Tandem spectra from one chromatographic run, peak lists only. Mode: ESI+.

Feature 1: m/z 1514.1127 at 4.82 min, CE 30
-----
	(1514.1133 65)
	(782.5687 123)
	(732.5532 118)
	(198.0888 15)
	(184.0732 999)
	(124.9998 55)
	(104.1068 14)
	(86.0964 105)
-----

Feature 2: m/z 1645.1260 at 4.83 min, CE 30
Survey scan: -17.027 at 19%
-----
	(782.5682 168)
	(713.1450 24)
	(712.4697 31)
	(537.7935 28)
	(304.1974 108)
	(240.0373 22)
	(184.0732 999)
	(143.8459 22)
	(140.2124 22)
	(135.9704 23)
	(124.9995 44)
	(95.1442 20)
	(86.0963 113)
	(83.3253 23)
-----

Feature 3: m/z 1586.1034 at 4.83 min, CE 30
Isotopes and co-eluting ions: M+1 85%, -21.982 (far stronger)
-----
	(1586.0939 104)
	(1491.2794 27)
	(875.9202 23)
	(858.7734 25)
	(804.5511 999)
	(745.4758 251)
	(621.4850 859)
	(599.4944 33)
	(476.6532 23)
	(369.8286 29)
	(313.2715 37)
	(304.2102 129)
	(221.2075 21)
	(221.1795 20)
	(198.0888 32)
	(184.0737 26)
	(146.9816 393)
	(146.8870 19)
	(130.6008 24)
	(95.5773 20)
	(95.0855 33)
	(89.3909 22)
	(89.0155 23)
	(86.0965 339)
	(81.0696 30)
	(71.0727 25)
-----

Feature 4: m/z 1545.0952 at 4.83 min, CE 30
-----
	(786.8568 14)
	(783.5741 106)
	(782.5717 142)
	(710.1964 19)
	(469.1816 14)
	(304.1962 63)
	(253.7658 13)
	(185.0765 78)
	(184.1929 13)
	(184.0733 999)
	(161.0789 12)
	(124.9997 23)
	(109.7894 13)
	(86.0962 102)
	(70.3511 12)
-----

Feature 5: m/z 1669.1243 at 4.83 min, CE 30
-----
	(783.5721 83)
	(782.5693 93)
	(185.0765 58)
	(184.0732 999)
	(124.9998 42)
	(86.0964 87)
-----

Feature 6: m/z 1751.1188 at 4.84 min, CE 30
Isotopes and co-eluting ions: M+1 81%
-----
	(1224.9697 123)
	(1198.4541 126)
	(645.4664 117)
	(628.5345 638)
	(627.5302 635)
	(604.5330 655)
	(603.5361 999)
	(557.7452 108)
	(341.3043 446)
	(304.1985 491)
	(298.7762 111)
	(121.1007 114)
	(119.0847 118)
	(97.1010 121)
	(95.5678 96)
	(95.0858 205)
	(93.0702 97)
	(88.4337 89)
	(87.9231 110)
	(83.0852 144)
	(81.0699 216)
	(79.0539 143)
	(75.1951 94)
-----

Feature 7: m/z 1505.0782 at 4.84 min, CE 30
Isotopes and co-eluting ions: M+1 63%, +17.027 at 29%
-----
	(783.5654 68)
	(782.5715 142)
	(713.1818 15)
	(447.5228 12)
	(384.0922 16)
	(304.2319 50)
	(304.1893 31)
	(224.1159 16)
	(185.0767 55)
	(184.0733 999)
	(132.8927 13)
	(125.0000 55)
	(120.4296 13)
	(115.2967 14)
	(107.7705 13)
	(102.6717 14)
	(93.1943 14)
	(86.0964 84)
-----

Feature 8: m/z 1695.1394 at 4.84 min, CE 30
-----
	(809.5750 11)
	(808.5816 35)
	(783.5702 72)
	(782.5696 79)
	(710.2387 11)
	(304.1926 25)
	(185.0758 35)
	(184.0733 999)
	(124.9998 36)
	(86.0963 90)
-----

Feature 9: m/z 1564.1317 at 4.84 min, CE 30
-----
	(1564.1273 47)
	(782.5685 175)
	(198.0885 15)
	(184.0732 999)
	(124.9998 60)
	(104.1070 14)
	(98.9842 12)
	(86.0964 118)
	(71.0729 11)
-----

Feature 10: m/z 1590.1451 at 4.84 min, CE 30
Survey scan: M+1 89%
-----
	(1590.1445 49)
	(808.5839 113)
	(782.5688 108)
	(198.0890 16)
	(184.0732 999)
	(124.9998 61)
	(104.1070 16)
	(98.9842 11)
	(86.0964 125)
	(71.0729 12)
-----

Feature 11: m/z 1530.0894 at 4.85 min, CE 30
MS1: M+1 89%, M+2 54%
-----
	(782.5695 168)
	(304.2242 27)
	(184.0732 999)
	(124.9997 45)
	(86.0963 96)
-----

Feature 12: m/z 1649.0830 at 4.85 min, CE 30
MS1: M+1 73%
-----
	(1093.3074 31)
	(1083.2086 30)
	(577.5186 999)
	(366.1260 30)
	(304.2100 178)
	(238.2741 31)
	(184.0730 128)
	(119.0598 32)
	(109.1010 36)
	(98.7633 35)
	(97.1009 42)
	(95.0850 36)
	(83.0852 38)
	(81.0699 56)
	(71.0857 27)
-----

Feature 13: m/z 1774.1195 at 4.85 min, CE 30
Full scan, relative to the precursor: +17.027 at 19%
-----
	(627.6302 12)
	(627.5344 999)
	(627.4139 11)
	(341.3046 436)
	(304.2240 24)
	(269.2257 33)
	(267.2700 15)
	(203.1792 66)
	(175.1493 11)
	(161.1316 12)
	(147.1172 17)
	(133.1008 43)
	(131.0853 39)
	(123.1168 18)
	(121.1009 34)
	(119.0856 74)
	(117.0695 14)
	(111.1169 12)
	(109.1015 65)
	(107.0852 28)
	(105.0700 62)
	(97.1009 41)
	(95.0855 114)
	(93.0698 61)
	(91.0541 89)
	(85.1012 68)
	(83.0852 39)
	(81.0699 90)
	(79.0541 61)
	(71.0858 75)
-----

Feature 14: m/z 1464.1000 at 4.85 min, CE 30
-----
	(1464.0990 83)
	(746.5634 13)
	(732.5538 233)
	(304.2237 15)
	(198.0891 11)
	(184.0733 999)
	(124.9998 48)
	(104.1070 10)
	(86.0964 100)
-----

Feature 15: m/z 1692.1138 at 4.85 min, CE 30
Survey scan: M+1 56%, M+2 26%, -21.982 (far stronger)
-----
	(805.5541 999)
	(804.5517 932)
	(746.4819 314)
	(745.4788 360)
	(712.3856 52)
	(663.5961 32)
	(622.4897 313)
	(621.4850 511)
	(599.4993 50)
	(494.5322 36)
	(313.2753 56)
	(304.1997 168)
	(199.3978 28)
	(184.0746 35)
	(146.9817 538)
	(99.5467 28)
	(89.3908 29)
	(86.0964 267)
	(83.0860 29)
-----

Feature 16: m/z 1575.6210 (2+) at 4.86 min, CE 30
-----
	(1587.1057 23)
	(1586.1320 29)
	(1575.6068 93)
	(1565.1204 19)
	(1564.0935 29)
	(805.5531 64)
	(804.5479 157)
	(792.5679 15)
	(783.5699 47)
	(782.5694 99)
	(745.4712 70)
	(621.4813 104)
	(527.3265 15)
	(526.3285 142)
	(478.3261 71)
	(304.2098 57)
	(264.3059 13)
	(198.0891 73)
	(185.0770 30)
	(184.0733 999)
	(178.9795 13)
	(146.9815 50)
	(127.6601 14)
	(125.5365 14)
	(124.9997 51)
	(105.9867 15)
	(104.1068 23)
	(95.0927 14)
	(86.0965 250)
	(76.5965 12)
	(71.0862 11)
	(71.0794 14)
	(71.0734 18)
-----

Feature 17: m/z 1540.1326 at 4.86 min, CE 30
-----
	(809.5911 15)
	(808.5858 14)
	(783.5732 50)
	(782.5685 50)
	(759.5726 47)
	(758.5690 52)
	(733.5583 14)
	(732.5522 15)
	(198.0890 13)
	(185.0768 65)
	(184.0733 999)
	(124.9999 66)
	(104.1070 16)
	(98.9842 11)
	(86.0965 110)
	(71.0732 11)
-----

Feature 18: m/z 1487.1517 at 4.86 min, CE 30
-----
	(1487.1464 49)
	(965.6277 19)
	(782.5693 122)
	(705.5897 70)
	(304.2101 13)
	(184.0733 999)
	(124.9998 52)
	(104.1072 21)
	(86.0964 96)
-----

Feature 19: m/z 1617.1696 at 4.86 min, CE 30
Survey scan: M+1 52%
-----
	(1617.1622 47)
	(835.5994 40)
	(834.6046 33)
	(809.5808 41)
	(808.5865 39)
	(805.5490 19)
	(804.5507 15)
	(783.5726 35)
	(782.5676 47)
	(304.1978 21)
	(185.0767 57)
	(184.0733 999)
	(125.0000 64)
	(86.0964 118)
-----

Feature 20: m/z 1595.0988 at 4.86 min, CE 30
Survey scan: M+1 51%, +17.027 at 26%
-----
	(783.5701 88)
	(782.5734 72)
	(732.5557 12)
	(304.2181 25)
	(186.0773 12)
	(185.0772 90)
	(184.0733 999)
	(125.0000 41)
	(86.0964 87)
-----

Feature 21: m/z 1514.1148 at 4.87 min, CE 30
-----
	(1514.1144 70)
	(782.5685 127)
	(732.5537 123)
	(198.0887 13)
	(184.0732 999)
	(124.9998 45)
	(104.1070 13)
	(86.0964 93)
-----

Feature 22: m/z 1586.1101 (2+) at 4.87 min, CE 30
-----
	(1586.1106 406)
	(804.5508 999)
	(796.5854 44)
	(745.4779 388)
	(712.5015 12)
	(622.4882 11)
	(621.6039 15)
	(621.4847 701)
	(621.3856 15)
	(599.4992 65)
	(489.2361 25)
	(313.2729 48)
	(304.2326 15)
	(304.1929 21)
	(201.1293 12)
	(198.0895 52)
	(184.0740 35)
	(176.2282 11)
	(146.9816 316)
	(95.0858 11)
	(89.3906 37)
	(86.0965 237)
	(82.8278 11)
	(71.0731 15)
-----

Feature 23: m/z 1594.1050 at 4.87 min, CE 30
-----
	(811.5884 15)
	(810.5906 20)
	(809.5934 16)
	(785.5781 12)
	(784.5767 18)
	(783.5758 17)
	(782.5689 119)
	(304.2136 13)
	(186.0775 49)
	(185.0769 89)
	(184.0733 999)
	(124.9999 51)
	(104.1067 15)
	(86.0964 102)
-----

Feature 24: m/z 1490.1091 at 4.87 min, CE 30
-----
	(1490.1184 85)
	(758.5690 109)
	(732.5540 108)
	(198.0891 13)
	(185.0764 17)
	(184.0733 999)
	(124.9999 49)
	(104.1068 15)
	(86.0964 112)
	(71.0730 12)
-----

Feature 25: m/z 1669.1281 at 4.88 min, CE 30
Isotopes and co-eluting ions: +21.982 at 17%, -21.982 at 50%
-----
	(802.6729 11)
	(783.5781 69)
	(782.5704 96)
	(304.2123 48)
	(185.0772 62)
	(184.0733 999)
	(146.9812 15)
	(124.9996 46)
	(86.0965 116)
-----

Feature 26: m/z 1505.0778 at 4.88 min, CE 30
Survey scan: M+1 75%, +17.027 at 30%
-----
	(789.3798 14)
	(783.5702 112)
	(782.5657 127)
	(713.0363 21)
	(635.5471 16)
	(549.8920 13)
	(439.5771 14)
	(372.2580 15)
	(304.2352 29)
	(304.1946 46)
	(185.0766 62)
	(184.0733 999)
	(146.9813 16)
	(140.0074 13)
	(124.9994 26)
	(86.0964 79)
-----

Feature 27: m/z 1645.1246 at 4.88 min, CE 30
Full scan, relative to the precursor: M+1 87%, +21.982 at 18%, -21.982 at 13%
-----
	(1189.6992 14)
	(782.5685 203)
	(758.5729 25)
	(304.2209 47)
	(304.1847 14)
	(184.0734 999)
	(146.9811 15)
	(130.9694 10)
	(124.9995 18)
	(118.0958 10)
	(101.6547 11)
	(86.0963 99)
-----

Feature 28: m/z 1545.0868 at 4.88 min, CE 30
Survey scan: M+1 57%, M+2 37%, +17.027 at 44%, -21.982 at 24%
-----
	(783.5624 41)
	(782.5641 17)
	(733.5583 29)
	(732.5536 52)
	(304.2294 18)
	(304.1902 14)
	(186.0776 70)
	(185.0768 134)
	(184.0734 999)
	(125.0002 39)
	(86.0965 109)
-----

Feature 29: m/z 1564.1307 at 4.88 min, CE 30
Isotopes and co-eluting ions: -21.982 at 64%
-----
	(783.5725 152)
	(782.5688 153)
	(198.0886 16)
	(185.0768 61)
	(184.0733 999)
	(124.9998 66)
	(104.1071 16)
	(98.9844 12)
	(86.0964 123)
	(71.0731 11)
-----

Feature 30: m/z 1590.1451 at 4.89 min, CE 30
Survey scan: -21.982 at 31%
-----
	(809.5873 69)
	(808.5843 65)
	(783.5728 64)
	(782.5690 68)
	(198.0889 18)
	(185.0767 63)
	(184.0733 999)
	(124.9998 60)
	(104.1068 16)
	(98.9842 11)
	(86.0964 108)
	(71.0730 11)
-----

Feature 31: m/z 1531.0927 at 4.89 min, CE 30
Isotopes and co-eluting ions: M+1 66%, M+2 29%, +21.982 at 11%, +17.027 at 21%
-----
	(808.5720 14)
	(783.5696 67)
	(782.5673 163)
	(781.5583 10)
	(712.3023 11)
	(304.1982 44)
	(185.0766 37)
	(184.0734 999)
	(146.9813 14)
	(124.9997 46)
	(86.0966 91)
-----

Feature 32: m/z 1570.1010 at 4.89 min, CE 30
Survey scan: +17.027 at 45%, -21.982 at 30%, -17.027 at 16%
-----
	(811.5902 18)
	(810.5949 26)
	(809.5859 12)
	(808.5862 13)
	(782.5676 14)
	(761.5812 16)
	(760.5755 28)
	(759.5757 18)
	(758.5694 92)
	(186.0777 51)
	(185.0768 98)
	(184.0733 999)
	(124.9999 57)
	(104.1069 17)
	(98.9841 14)
	(87.0996 11)
	(86.0964 114)
	(71.0729 10)
-----

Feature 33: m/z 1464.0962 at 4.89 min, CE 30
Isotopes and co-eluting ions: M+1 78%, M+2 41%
-----
	(1464.1039 67)
	(758.5750 11)
	(732.5526 148)
	(185.0760 15)
	(184.0733 999)
	(124.9998 57)
	(104.1070 13)
	(86.0964 102)
-----

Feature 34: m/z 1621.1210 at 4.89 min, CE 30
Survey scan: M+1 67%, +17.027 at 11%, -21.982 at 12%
-----
	(809.5913 51)
	(808.5829 37)
	(782.5635 11)
	(758.5681 75)
	(304.2004 30)
	(185.0765 60)
	(184.0733 999)
	(124.9999 41)
	(86.0964 91)
-----

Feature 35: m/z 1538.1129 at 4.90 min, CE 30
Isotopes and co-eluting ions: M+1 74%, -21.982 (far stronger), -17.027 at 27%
-----
	(1538.1221 133)
	(780.5505 999)
	(772.5884 17)
	(721.4786 259)
	(712.4347 17)
	(603.5375 14)
	(597.4841 437)
	(575.5026 137)
	(462.4901 13)
	(318.2106 13)
	(304.2364 23)
	(304.2000 51)
	(264.9627 12)
	(198.0895 28)
	(184.0731 122)
	(180.8980 11)
	(146.9818 597)
	(123.1167 14)
	(109.1014 15)
	(95.0856 46)
	(86.7243 34)
	(86.0965 260)
	(83.0856 20)
	(81.0700 53)
	(77.9164 12)
	(71.0728 20)
-----

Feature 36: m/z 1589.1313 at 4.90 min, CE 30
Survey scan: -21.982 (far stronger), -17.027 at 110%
-----
	(1589.1099 181)
	(831.5681 556)
	(830.5632 588)
	(781.5552 578)
	(780.5491 759)
	(772.4885 164)
	(771.4904 264)
	(722.4734 151)
	(721.4785 130)
	(648.5031 318)
	(647.5003 410)
	(625.5186 53)
	(598.4841 174)
	(597.4833 285)
	(576.5057 41)
	(575.5034 61)
	(304.2187 129)
	(198.0892 117)
	(184.0737 220)
	(146.9816 999)
	(115.3951 31)
	(109.1021 50)
	(95.0854 44)
	(93.0703 37)
	(86.0964 589)
	(81.0698 40)
	(79.0820 29)
-----

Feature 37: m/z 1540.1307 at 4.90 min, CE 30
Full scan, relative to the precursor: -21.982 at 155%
-----
	(1540.1300 42)
	(808.5879 15)
	(782.5679 75)
	(758.5687 65)
	(732.5551 15)
	(198.0893 18)
	(184.0733 999)
	(124.9998 55)
	(104.1073 14)
	(86.0964 109)
-----

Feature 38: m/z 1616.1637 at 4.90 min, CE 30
-----
	(809.5869 147)
	(808.5847 141)
	(198.0889 16)
	(185.0767 56)
	(184.0732 999)
	(124.9998 56)
	(104.1070 16)
	(98.9842 13)
	(86.0964 107)
	(71.0730 12)
-----

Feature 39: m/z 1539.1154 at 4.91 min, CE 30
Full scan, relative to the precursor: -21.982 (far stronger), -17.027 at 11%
-----
	(1539.1141 235)
	(782.5601 16)
	(781.5543 803)
	(780.7200 16)
	(780.6915 14)
	(780.5511 999)
	(780.3842 23)
	(773.5764 21)
	(772.5781 40)
	(722.4826 196)
	(721.4785 273)
	(712.5485 21)
	(598.4885 365)
	(597.4848 491)
	(576.5071 132)
	(575.5032 197)
	(502.3295 15)
	(466.2413 16)
	(465.2317 20)
	(441.2388 16)
	(304.2008 53)
	(198.0885 87)
	(184.0732 165)
	(147.9853 18)
	(146.9817 971)
	(109.1009 44)
	(95.0858 87)
	(86.8412 14)
	(86.8361 21)
	(86.7244 28)
	(86.0964 436)
	(85.1009 21)
	(83.0853 20)
	(81.0698 71)
	(71.0855 15)
	(71.0730 66)
-----

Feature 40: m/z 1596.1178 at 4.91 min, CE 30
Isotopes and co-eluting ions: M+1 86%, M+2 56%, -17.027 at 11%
-----
	(808.5803 18)
	(758.5693 211)
	(304.2200 14)
	(184.0733 999)
	(124.9998 50)
	(86.0964 89)
-----

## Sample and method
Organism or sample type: Homo sapiens
Acquired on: Thermo Q Exactive HF hybrid Orbitrap
Method: reversed phase C18, positive mode
Material: iPSC-derived cardiomyocytes
Genotype: wild type
Mass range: highmz
Time: 12 days
Treatment: fatty acid supplementation
Data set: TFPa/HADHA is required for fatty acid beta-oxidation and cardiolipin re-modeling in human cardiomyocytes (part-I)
